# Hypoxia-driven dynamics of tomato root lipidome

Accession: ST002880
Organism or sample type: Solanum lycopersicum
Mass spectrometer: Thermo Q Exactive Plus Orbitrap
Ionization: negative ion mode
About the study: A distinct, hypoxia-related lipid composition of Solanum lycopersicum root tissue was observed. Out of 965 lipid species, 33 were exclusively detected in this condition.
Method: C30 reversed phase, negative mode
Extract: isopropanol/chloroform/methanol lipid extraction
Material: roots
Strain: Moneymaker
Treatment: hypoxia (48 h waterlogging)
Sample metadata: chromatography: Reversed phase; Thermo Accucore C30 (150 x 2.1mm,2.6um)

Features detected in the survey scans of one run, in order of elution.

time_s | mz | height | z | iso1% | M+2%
879 | 113.023 | 1.7e5 | - | - | -
879 | 112.980 | 1.3e5 | - | - | -
879 | 239.060 | 6.7e4 | - | - | -
879 | 313.079 | 6.2e4 | - | - | -
881 | 112.998 | 6.3e4 | - | - | -
881 | 778.561 | 6.1e4 | 1 | 59 | -
883 | 112.981 | 1.1e5 | - | - | -
884 | 116.920 | 4.4e5 | - | - | -
884 | 965.506 | 7.2e4 | 1 | 59 | 21
886 | 773.534 | 2.6e5 | 1 | 52 | 16
886 | 702.508 | 1.1e5 | 1 | 42 | -
887 | 127.039 | 7.7e4 | - | - | -
888 | 861.550 | 5.3e5 | 1 | 49 | 13
889 | 837.574 | 5.3e4 | - | - | -
890 | 112.980 | 1.4e5 | - | - | -
891 | 800.545 | 4.0e5 | 1 | 46 | -
891 | 112.946 | 1.2e5 | - | - | -
891 | 248.960 | 6.4e4 | - | - | -
895 | 566.480 | 7.6e4 | - | - | -
895 | 112.998 | 7.2e4 | - | - | -
895 | 811.559 | 4.8e4 | - | - | -
897 | 849.550 | 4.5e5 | 1 | 51 | 12
897 | 987.627 | 2.0e5 | 1 | 60 | 18
898 | 146.922 | 3.1e5 | - | - | -
898 | 686.485 | 1.2e5 | 1 | 27 | -
898 | 601.521 | 5.4e4 | 1 | 41 | -
901 | 113.925 | 4.4e5 | - | - | -
901 | 708.546 | 1.9e5 | - | - | -
901 | 112.945 | 1.7e5 | - | - | -
901 | 127.039 | 9.2e4 | - | - | -
901 | 731.488 | 4.9e4 | - | - | -
903 | 342.855 | 2.1e5 | - | - | -
903 | 443.353 | 8.2e4 | 1 | 34 | -
905 | 114.989 | 1.3e5 | - | - | -
905 | 837.575 | 1.2e5 | 1 | 46 | -
905 | 158.909 | 6.6e4 | - | - | -
905 | 111.007 | 5.3e4 | - | - | -
905 | 812.546 | 5.2e4 | - | - | -
906 | 766.540 | 4.1e5 | 1 | 51 | 12
906 | 685.482 | 2.9e5 | - | - | -
906 | 799.559 | 9.1e4 | - | - | -
906 | 158.892 | 4.8e4 | - | - | -
908 | 113.925 | 5.3e5 | - | - | -
908 | 226.978 | 2.8e5 | - | - | -
908 | 112.980 | 2.1e5 | - | - | -
908 | 341.857 | 1.7e5 | - | - | -
908 | 158.967 | 1.0e5 | - | - | -
908 | 128.927 | 9.4e4 | - | - | -
908 | 210.916 | 7.7e4 | - | - | -
908 | 176.912 | 6.6e4 | - | - | -
908 | 334.855 | 6.6e4 | - | - | -
908 | 158.980 | 6.2e4 | - | - | -
908 | 146.938 | 6.1e4 | - | - | -
908 | 116.931 | 5.1e4 | - | - | -
908 | 116.968 | 4.8e4 | - | - | -
910 | 130.928 | 2.2e5 | - | - | -
910 | 160.978 | 1.6e5 | - | - | -
910 | 213.910 | 1.3e5 | - | - | -
910 | 101.940 | 8.6e4 | - | - | -
910 | 115.923 | 7.9e4 | - | - | -
910 | 261.914 | 7.6e4 | - | - | -
910 | 256.906 | 7.3e4 | - | - | -
910 | 340.860 | 5.8e4 | - | - | -
910 | 343.853 | 5.7e4 | - | - | -
910 | 144.916 | 5.3e4 | - | - | -
910 | 338.858 | 4.7e4 | - | - | -
911 | 142.928 | 4.7e5 | - | - | -
911 | 118.923 | 4.5e5 | - | - | -
911 | 117.918 | 4.4e5 | - | - | -
911 | 101.932 | 4.2e5 | - | - | -
911 | 200.858 | 3.7e5 | - | - | -
911 | 160.917 | 1.9e5 | - | - | -
911 | 112.946 | 1.7e5 | - | - | -
911 | 113.024 | 1.4e5 | - | - | -
911 | 259.901 | 1.4e5 | - | - | -
911 | 551.199 | 1.3e5 | - | - | -
911 | 118.935 | 1.3e5 | - | - | -
911 | 303.899 | 1.2e5 | 1 | 25 | -
911 | 199.850 | 1.1e5 | - | - | -
911 | 102.931 | 1.1e5 | - | - | -
911 | 146.927 | 1.1e5 | - | - | -
911 | 160.935 | 9.8e4 | - | - | -
911 | 583.136 | 9.6e4 | 1 | 47 | -
911 | 115.915 | 9.3e4 | - | - | -
911 | 115.916 | 9.2e4 | - | - | -
911 | 115.924 | 9.0e4 | - | - | -
911 | 158.981 | 8.5e4 | - | - | -
911 | 145.926 | 8.4e4 | - | - | -
911 | 118.932 | 8.4e4 | - | - | -
911 | 407.169 | 8.3e4 | - | - | -
911 | 336.856 | 8.1e4 | - | - | -
911 | 115.880 | 8.1e4 | - | - | -
911 | 332.827 | 7.9e4 | - | - | -
911 | 201.858 | 7.7e4 | - | - | -
911 | 160.990 | 7.5e4 | - | - | -
911 | 333.856 | 6.9e4 | - | - | -
911 | 157.900 | 6.8e4 | - | - | -
911 | 158.892 | 6.8e4 | - | - | -
911 | 335.856 | 6.6e4 | - | - | -
911 | 629.127 | 6.3e4 | - | - | -
911 | 144.928 | 6.2e4 | - | - | -
911 | 330.857 | 5.3e4 | - | - | -
911 | 115.941 | 5.1e4 | - | - | -
911 | 260.899 | 5.0e4 | - | - | -
913 | 134.893 | 3.0e5 | - | - | -
913 | 643.179 | 2.3e5 | 1 | 48 | 20
913 | 159.039 | 8.5e4 | - | - | -
913 | 115.960 | 8.4e4 | - | - | -
913 | 134.926 | 5.9e4 | - | - | -
913 | 119.923 | 5.4e4 | - | - | -
913 | 144.917 | 5.0e4 | - | - | -
914 | 113.023 | 2.3e5 | - | - | -
916 | 112.981 | 1.7e5 | - | - | -
916 | 158.968 | 9.1e4 | - | - | -
916 | 115.961 | 7.1e4 | - | - | -
918 | 519.406 | 6.7e4 | - | - | -
918 | 812.581 | 6.3e4 | 1 | 73 | -
921 | 877.453 | 9.1e4 | 1 | 57 | -
921 | 876.455 | 6.6e4 | - | - | -
922 | 567.383 | 2.5e5 | 1 | 38 | 34
922 | 773.534 | 1.7e5 | 1 | 53 | 16
922 | 778.561 | 1.5e5 | 1 | 56 | -
922 | 148.938 | 9.2e4 | - | - | -
922 | 770.535 | 7.7e4 | 1 | 51 | -
924 | 138.018 | 2.0e5 | - | - | -
924 | 158.981 | 6.8e4 | - | - | -
924 | 290.866 | 4.7e4 | - | - | -
927 | 113.925 | 4.8e5 | - | - | -
927 | 145.050 | 3.6e5 | - | - | -
927 | 954.660 | 2.5e5 | 1 | 59 | 19
927 | 136.890 | 1.0e5 | - | - | -
927 | 766.539 | 8.7e4 | 1 | 52 | -
927 | 112.998 | 6.6e4 | - | - | -
927 | 736.493 | 6.0e4 | 1 | 48 | -
929 | 761.535 | 3.0e5 | 1 | 49 | 15
929 | 582.510 | 8.3e4 | - | - | -
929 | 937.611 | 6.5e4 | 1 | 59 | -
932 | 754.540 | 4.8e5 | 1 | 47 | 17
932 | 411.385 | 4.0e5 | 1 | 30 | -
932 | 867.546 | 5.2e4 | - | - | -
934 | 523.356 | 1.2e5 | 1 | 29 | -
934 | 875.566 | 4.8e4 | 1 | 50 | -
935 | 842.592 | 2.2e5 | 1 | 54 | 20
935 | 431.353 | 2.0e5 | 1 | 28 | -
937 | 953.506 | 4.8e4 | 1 | 58 | -
939 | 787.551 | 5.6e4 | - | - | -
940 | 601.344 | 3.2e5 | 1 | 39 | 72
940 | 112.946 | 1.6e5 | - | - | -
940 | 552.203 | 5.7e4 | - | - | -
942 | 788.546 | 1.2e5 | 1 | 51 | -
942 | 715.337 | 8.0e4 | - | - | -
942 | 863.566 | 4.9e4 | 1 | 55 | -
943 | 963.627 | 4.0e5 | 1 | 47 | 17
943 | 112.980 | 2.1e5 | - | - | -
945 | 825.574 | 4.0e5 | 1 | 48 | 18
945 | 112.981 | 1.9e5 | - | - | -
945 | 701.461 | 6.9e4 | 1 | 52 | -
945 | 112.998 | 6.9e4 | - | - | -
948 | 146.923 | 3.8e5 | - | - | -
948 | 113.023 | 2.3e5 | - | - | -
948 | 533.294 | 6.8e4 | - | - | -
948 | 159.038 | 5.2e4 | - | - | -
949 | 593.352 | 4.2e5 | 1 | 50 | -
949 | 433.338 | 9.0e4 | - | - | -
949 | 389.378 | 7.1e4 | - | - | -
949 | 800.545 | 6.0e4 | - | - | -
949 | 433.659 | 5.4e4 | - | - | -
949 | 579.299 | 5.4e4 | - | - | -
949 | 391.357 | 5.3e4 | - | - | -
951 | 479.374 | 2.4e5 | 1 | 32 | -
951 | 112.946 | 1.9e5 | - | - | -
951 | 112.981 | 1.8e5 | - | - | -
951 | 433.074 | 5.8e4 | - | - | -
951 | 607.458 | 5.0e4 | - | - | -
953 | 111.007 | 5.9e4 | - | - | -
953 | 521.436 | 4.8e4 | - | - | -
956 | 989.642 | 2.2e5 | 1 | 62 | 18
956 | 112.991 | 4.9e4 | - | - | -
957 | 812.545 | 5.0e5 | 1 | 51 | -
957 | 690.508 | 2.3e5 | 1 | 40 | -
957 | 112.945 | 2.0e5 | - | - | -
957 | 160.990 | 7.6e4 | - | - | -
957 | 134.926 | 5.4e4 | - | - | -
959 | 749.534 | 2.1e5 | 1 | 38 | -
959 | 583.137 | 1.0e5 | 1 | 38 | -
959 | 160.934 | 9.0e4 | - | - | -
959 | 407.169 | 8.2e4 | - | - | -
959 | 135.894 | 4.9e4 | - | - | -
961 | 114.933 | 4.4e5 | - | - | -
961 | 332.855 | 6.5e4 | - | - | -
962 | 159.893 | 1.3e5 | - | - | -
962 | 136.890 | 1.2e5 | - | - | -
962 | 127.039 | 1.2e5 | - | - | -
962 | 101.940 | 1.1e5 | - | - | -
962 | 115.924 | 1.1e5 | - | - | -
962 | 228.905 | 9.6e4 | - | - | -
962 | 128.927 | 9.3e4 | - | - | -
962 | 334.855 | 9.0e4 | - | - | -
962 | 210.916 | 7.9e4 | - | - | -
962 | 176.912 | 7.8e4 | - | - | -
962 | 330.857 | 7.4e4 | - | - | -
962 | 158.909 | 7.1e4 | - | - | -
962 | 116.931 | 6.2e4 | - | - | -
962 | 203.883 | 5.5e4 | - | - | -
962 | 116.931 | 4.8e4 | - | - | -
964 | 142.928 | 5.2e5 | - | - | -
964 | 101.932 | 4.6e5 | 1 | 6 | 7
964 | 134.893 | 4.4e5 | - | - | -
964 | 226.978 | 4.4e5 | - | - | -
964 | 200.858 | 4.4e5 | - | - | -
964 | 117.918 | 4.3e5 | - | - | -
964 | 145.930 | 3.0e5 | - | - | -
964 | 213.910 | 1.9e5 | 1 | 12 | -
964 | 199.850 | 1.9e5 | - | - | -
964 | 259.901 | 1.8e5 | - | - | -
964 | 303.899 | 1.8e5 | 1 | 24 | -
964 | 112.980 | 1.7e5 | - | - | -
964 | 134.921 | 1.6e5 | - | - | -
964 | 336.856 | 1.4e5 | - | - | -
964 | 102.931 | 1.2e5 | - | - | -
964 | 332.827 | 1.1e5 | - | - | -
964 | 256.906 | 9.9e4 | - | - | -
964 | 201.858 | 9.7e4 | - | - | -
964 | 158.981 | 9.6e4 | - | - | -
964 | 333.856 | 9.1e4 | - | - | -
964 | 157.900 | 8.6e4 | - | - | -
964 | 335.856 | 7.5e4 | - | - | -
964 | 158.980 | 7.2e4 | - | - | -
964 | 338.857 | 5.7e4 | - | - | -
964 | 828.575 | 5.6e4 | 1 | 53 | -
964 | 770.569 | 5.3e4 | - | - | -
964 | 517.389 | 5.3e4 | - | - | -
964 | 673.480 | 5.3e4 | - | - | -
966 | 130.928 | 2.5e5 | - | - | -
966 | 160.917 | 1.9e5 | - | - | -
966 | 184.889 | 1.0e5 | 1 | 18 | -
966 | 158.968 | 9.7e4 | - | - | -
966 | 115.915 | 9.4e4 | - | - | -
966 | 115.961 | 7.8e4 | - | - | -
966 | 115.916 | 7.6e4 | - | - | -
966 | 878.628 | 6.3e4 | 1 | 52 | -
966 | 146.938 | 5.0e4 | - | - | -
967 | 113.024 | 1.6e5 | - | - | -
967 | 206.883 | 7.9e4 | - | - | -
967 | 180.883 | 5.3e4 | - | - | -
967 | 116.969 | 5.0e4 | - | - | -
969 | 792.576 | 2.5e5 | 1 | 54 | 15
969 | 643.179 | 1.6e5 | 1 | 49 | -
969 | 598.191 | 9.9e4 | 1 | 30 | -
969 | 677.584 | 7.1e4 | 1 | 53 | -
970 | 112.945 | 1.8e5 | - | - | -
970 | 754.540 | 1.4e5 | 1 | 55 | -
970 | 204.882 | 6.3e4 | - | - | -
972 | 551.199 | 2.1e5 | - | - | -
972 | 112.980 | 1.7e5 | - | - | -
972 | 583.473 | 1.6e5 | - | - | -
974 | 113.023 | 2.3e5 | - | - | -
974 | 951.626 | 5.8e4 | 1 | 57 | -
975 | 165.040 | 5.6e4 | - | - | -
977 | 814.560 | 1.8e5 | 1 | 55 | 16
977 | 239.059 | 8.8e4 | - | - | -
977 | 112.998 | 7.2e4 | - | - | -
977 | 979.522 | 5.3e4 | 1 | 40 | -
978 | 856.607 | 2.1e5 | 1 | 56 | 17
980 | 584.526 | 2.2e5 | 1 | 36 | 9
980 | 652.514 | 1.5e5 | 1 | 38 | -
980 | 581.526 | 8.9e4 | - | - | -
980 | 584.477 | 7.5e4 | - | - | -
980 | 870.623 | 4.8e4 | 1 | 54 | -
981 | 113.988 | 5.3e5 | - | - | -
981 | 989.642 | 4.2e5 | 1 | 63 | 21
981 | 813.575 | 1.4e5 | - | - | -
981 | 698.504 | 5.1e4 | - | - | -
981 | 649.514 | 4.8e4 | 1 | 41 | -
982 | 112.946 | 1.7e5 | - | - | -
984 | 146.922 | 3.1e5 | - | - | -
984 | 863.566 | 1.5e5 | 1 | 50 | -
987 | 113.023 | 2.3e5 | - | - | -
989 | 977.642 | 1.1e5 | 1 | 54 | -
989 | 217.854 | 8.6e4 | - | - | -
990 | 158.908 | 8.5e4 | - | - | -
992 | 342.855 | 3.8e5 | - | - | -
992 | 332.827 | 1.5e5 | - | - | -
992 | 248.960 | 1.2e5 | - | - | -
992 | 705.513 | 8.6e4 | 1 | 55 | -
992 | 112.998 | 7.2e4 | - | - | -
992 | 661.506 | 6.4e4 | 1 | 47 | -
992 | 331.829 | 5.9e4 | - | - | -
992 | 116.923 | 5.8e4 | - | - | -
992 | 839.590 | 5.6e4 | - | - | -
994 | 114.933 | 4.3e5 | - | - | -
994 | 329.902 | 5.3e4 | - | - | -
995 | 136.891 | 2.6e5 | - | - | -
995 | 201.859 | 2.2e5 | - | - | -
995 | 256.906 | 1.9e5 | - | - | -
995 | 135.894 | 1.1e5 | - | - | -
995 | 260.899 | 1.1e5 | - | - | -
995 | 198.864 | 1.0e5 | - | - | -
995 | 274.896 | 8.9e4 | - | - | -
995 | 202.857 | 5.5e4 | - | - | -
995 | 119.933 | 4.8e4 | - | - | -
995 | 228.854 | 4.8e4 | - | - | -
997 | 259.901 | 3.6e5 | - | - | -
997 | 112.980 | 2.0e5 | - | - | -
997 | 158.968 | 1.1e5 | - | - | -
997 | 115.915 | 1.0e5 | - | - | -
997 | 779.605 | 8.4e4 | - | - | -
997 | 144.916 | 5.6e4 | - | - | -
997 | 116.923 | 5.3e4 | - | - | -
997 | 490.787 | 4.7e4 | - | - | -
999 | 181.086 | 6.4e4 | - | - | -
999 | 747.485 | 4.8e4 | - | - | -
1000 | 844.608 | 3.5e5 | 1 | 55 | 19
1000 | 113.023 | 2.5e5 | - | - | -
1000 | 475.380 | 2.0e5 | 1 | 32 | -
1000 | 115.960 | 9.4e4 | - | - | -
1000 | 159.039 | 8.1e4 | - | - | -
1000 | 589.373 | 5.9e4 | - | - | -
1000 | 144.978 | 5.9e4 | - | - | -
1000 | 116.968 | 5.7e4 | - | - | -
1000 | 322.798 | 5.7e4 | - | - | -
1000 | 107.925 | 5.2e4 | - | - | -
1002 | 226.978 | 4.9e5 | 1 | 5 | -
1002 | 130.928 | 2.8e5 | - | - | -
1002 | 158.981 | 9.2e4 | - | - | -
1002 | 699.498 | 7.2e4 | 1 | 51 | -
1003 | 100.925 | 3.5e5 | 1 | 8 | -
1003 | 749.535 | 2.7e5 | 1 | 59 | -
1003 | 814.606 | 1.3e5 | 1 | 48 | -
1003 | 840.614 | 5.9e4 | - | - | -
1003 | 251.885 | 5.4e4 | - | - | -
1003 | 144.867 | 5.1e4 | - | - | -
1005 | 826.562 | 7.6e4 | 1 | 39 | -
1007 | 176.912 | 8.9e4 | - | - | -
1008 | 642.547 | 1.6e5 | 1 | 59 | -
1010 | 643.179 | 2.3e5 | 1 | 55 | 21
1010 | 738.508 | 1.7e5 | 1 | 40 | -
1010 | 112.998 | 7.7e4 | - | - | -
1011 | 891.470 | 6.6e4 | 1 | 66 | -
1015 | 768.556 | 3.9e5 | 1 | 45 | 10
1015 | 930.660 | 2.4e5 | 1 | 60 | 16
1015 | 521.341 | 1.2e5 | 1 | 35 | 30
1015 | 712.492 | 5.8e4 | - | - | -
1016 | 597.189 | 2.3e5 | - | - | -
1016 | 112.991 | 5.6e4 | - | - | -
1018 | 112.946 | 1.7e5 | - | - | -
1018 | 158.911 | 7.5e4 | - | - | -
1018 | 629.127 | 6.5e4 | - | - | -
1021 | 115.915 | 1.1e5 | - | - | -
1021 | 206.883 | 9.3e4 | - | - | -
1021 | 190.921 | 6.4e4 | - | - | -
1021 | 552.203 | 5.3e4 | - | - | -
1023 | 112.980 | 2.3e5 | - | - | -
1023 | 112.945 | 1.8e5 | - | - | -
1023 | 101.923 | 1.1e5 | - | - | -
1023 | 158.892 | 9.7e4 | - | - | -
1023 | 116.968 | 5.3e4 | - | - | -
1024 | 130.928 | 2.5e5 | - | - | -
1024 | 204.882 | 6.7e4 | - | - | -
1024 | 144.979 | 5.2e4 | - | - | -
1026 | 844.608 | 3.7e5 | 1 | 50 | -
1026 | 589.485 | 1.9e5 | 1 | 47 | -
1027 | 115.878 | 8.7e4 | - | - | -
1027 | 703.477 | 6.2e4 | 1 | 43 | -
1029 | 826.561 | 1.7e5 | 1 | 44 | 15
1029 | 598.542 | 9.3e4 | 1 | 50 | -
1031 | 206.972 | 1.1e5 | - | - | -
1031 | 203.883 | 7.5e4 | - | - | -
1031 | 158.892 | 7.4e4 | - | - | -
1031 | 666.530 | 5.5e4 | - | - | -
1032 | 832.608 | 3.1e5 | 1 | 54 | 12
1032 | 856.608 | 3.0e5 | 1 | 57 | 16
1032 | 756.556 | 2.0e5 | 1 | 58 | -
1032 | 840.577 | 5.3e4 | - | - | -
1034 | 112.998 | 8.8e4 | - | - | -
1034 | 112.991 | 5.3e4 | - | - | -
1036 | 794.571 | 9.3e4 | 1 | 35 | -
1037 | 115.915 | 1.1e5 | - | - | -
1037 | 158.981 | 7.8e4 | - | - | -
1037 | 801.574 | 7.3e4 | 1 | 57 | -
1037 | 200.884 | 5.3e4 | - | - | -
1037 | 144.927 | 4.9e4 | - | - | -
1039 | 112.946 | 1.8e5 | - | - | -
1039 | 336.856 | 1.7e5 | - | - | -
1039 | 583.137 | 1.1e5 | 1 | 41 | -
1039 | 115.879 | 9.9e4 | - | - | -
1039 | 144.916 | 7.5e4 | - | - | -
1040 | 130.928 | 2.9e5 | - | - | -
1040 | 131.914 | 2.4e5 | 1 | 14 | -
1040 | 113.024 | 1.5e5 | - | - | -
1040 | 158.911 | 7.0e4 | - | - | -
1040 | 144.867 | 5.2e4 | - | - | -
1042 | 145.930 | 3.7e5 | - | - | -
1042 | 101.923 | 1.3e5 | - | - | -
1042 | 173.925 | 1.2e5 | - | - | -
1044 | 535.416 | 1.7e5 | 1 | 42 | -
1044 | 115.915 | 1.1e5 | - | - | -
1044 | 115.960 | 1.0e5 | - | - | -
1044 | 116.968 | 6.6e4 | - | - | -
1045 | 196.854 | 5.3e4 | - | - | -
